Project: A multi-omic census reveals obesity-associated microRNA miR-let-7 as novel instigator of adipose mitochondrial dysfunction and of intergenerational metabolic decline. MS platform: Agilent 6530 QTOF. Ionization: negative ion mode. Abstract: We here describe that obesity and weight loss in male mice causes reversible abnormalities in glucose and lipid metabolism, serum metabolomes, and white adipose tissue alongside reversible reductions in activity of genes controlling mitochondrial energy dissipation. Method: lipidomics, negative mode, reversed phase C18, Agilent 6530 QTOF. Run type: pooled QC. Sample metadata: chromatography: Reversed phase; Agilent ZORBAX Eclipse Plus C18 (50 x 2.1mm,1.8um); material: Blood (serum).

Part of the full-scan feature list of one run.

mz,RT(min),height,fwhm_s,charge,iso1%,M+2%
221.003,6.64,1.3e3,7,-,-,-
832.644,6.65,1.8e3,11,1,59,-
475.211,6.65,1.3e3,36,-,-,-
223.140,6.66,1.8e3,3,-,-,-
888.670,6.66,1.4e3,6,-,-,-
704.556,6.66,1.3e3,9,1,64,-
863.642,6.66,1.1e3,10,-,-,-
628.536,6.66,1.1e3,6,-,-,-
942.683,6.66,2.7e3,6,1,67,-
511.350,6.66,1.4e3,28,-,-,-
294.179,6.66,1.3e3,12,-,-,-
926.668,6.66,1.2e3,7,-,-,-
875.679,6.66,1.2e3,6,-,-,-
1281.706,6.66,1.1e3,8,1,83,-
914.655,6.67,2.8e3,6,1,63,-
804.610,6.67,2.6e3,7,1,48,-
955.696,6.67,2.5e3,9,1,37,-
285.181,6.67,2.5e3,64,-,-,-
699.522,6.67,1.7e3,7,-,-,-
203.030,6.67,1.6e3,7,-,-,-
890.688,6.68,2.1e3,7,1,56,-
1199.703,6.68,1.7e3,7,1,72,-
1111.685,6.68,1.6e3,8,1,62,-
930.650,6.68,1.4e3,9,-,-,-
313.078,6.68,1.2e3,3,-,-,-
743.537,6.68,1.1e3,4,1,56,-
797.651,6.69,3.0e3,8,-,-,-
422.133,6.69,2.4e3,47,-,-,-
1029.679,6.69,2.2e3,7,1,61,32
836.634,6.69,2.0e3,10,1,68,57
1193.683,6.69,1.5e3,8,1,74,-
409.309,6.69,1.5e3,14,-,-,-
873.010,6.69,1.2e3,5,-,-,-
335.218,6.69,1.1e3,8,-,-,-
859.671,6.70,1.2e3,8,-,-,-
269.089,6.71,2.4e3,30,-,-,-
651.574,6.71,1.7e3,6,-,-,-
931.662,6.71,1.1e3,6,-,-,-
818.593,6.71,1.1e3,4,1,69,-
340.125,6.71,1.8e3,36,-,-,-
447.204,6.71,1.1e3,9,-,-,-
626.568,6.72,2.8e3,6,1,35,-
489.279,6.72,2.3e3,89,-,-,-
415.305,6.72,1.6e3,56,-,-,-
482.151,6.72,1.4e3,46,-,-,-
650.571,6.73,3.0e3,7,-,-,-
423.135,6.73,1.3e3,6,-,-,-
788.561,6.73,1.1e3,5,-,-,-
912.657,6.73,1.1e3,9,-,-,-
886.694,6.74,2.5e3,6,1,53,-
936.675,6.74,1.9e3,6,1,52,-
884.675,6.74,1.4e3,5,-,-,-
409.312,6.74,1.3e3,6,-,-,-
908.652,6.75,3.0e3,7,1,62,-
113.070,6.75,2.9e3,8,-,-,-
862.651,6.75,2.6e3,7,1,74,63
376.101,6.75,2.0e3,35,-,-,-
134.046,6.75,1.7e3,50,-,-,-
857.660,6.75,1.4e3,4,-,-,-
940.671,6.76,2.6e3,8,1,61,-
101.002,6.76,2.5e3,79,-,-,-
233.026,6.76,1.3e3,4,-,-,-
834.615,6.76,1.3e3,9,-,-,-
202.031,6.76,1.1e3,7,-,-,-
728.559,6.76,3.2e3,7,1,53,-
225.009,6.76,1.8e3,15,-,-,-
868.627,6.76,1.3e3,9,-,-,-
611.579,6.76,1.2e3,6,-,-,-
916.703,6.76,1.2e3,5,1,62,-
889.673,6.76,1.2e3,12,-,-,-
968.700,6.77,1.9e3,6,1,55,-
667.604,6.77,1.1e3,9,-,-,-
253.032,6.78,1.5e3,5,-,-,-
610.576,6.79,2.7e3,7,-,-,-
197.053,6.79,1.9e3,5,-,-,-
780.612,6.79,1.3e3,3,-,-,-
203.026,6.79,1.2e3,5,-,-,-
724.572,6.80,2.5e3,7,1,52,-
646.552,6.80,1.5e3,6,-,-,-
790.575,6.80,1.3e3,7,1,62,-
666.602,6.81,1.7e3,11,-,-,-
430.156,6.81,1.3e3,44,-,-,-
240.097,6.81,1.2e3,8,-,-,-
365.031,6.81,1.1e3,22,-,-,-
499.171,6.81,2.2e3,81,-,-,-
297.085,6.81,1.1e3,4,-,-,-
397.225,6.81,1.1e3,9,-,-,-
769.626,6.81,1.1e3,5,-,-,-
477.390,6.82,1.6e3,11,-,-,-
401.138,6.82,1.4e3,63,-,-,-
203.028,6.82,1.4e3,11,-,-,-
640.584,6.82,1.3e3,10,-,-,-
160.977,6.83,1.2e3,4,-,-,-
766.573,6.83,1.1e3,8,1,72,-
233.031,6.84,1.7e3,44,-,-,-
444.981,6.84,1.1e3,7,-,-,-
676.585,6.85,2.7e3,7,-,-,-
217.121,6.85,2.2e3,11,-,-,-
812.580,6.85,1.7e3,7,1,64,-
423.143,6.85,1.4e3,17,-,-,-
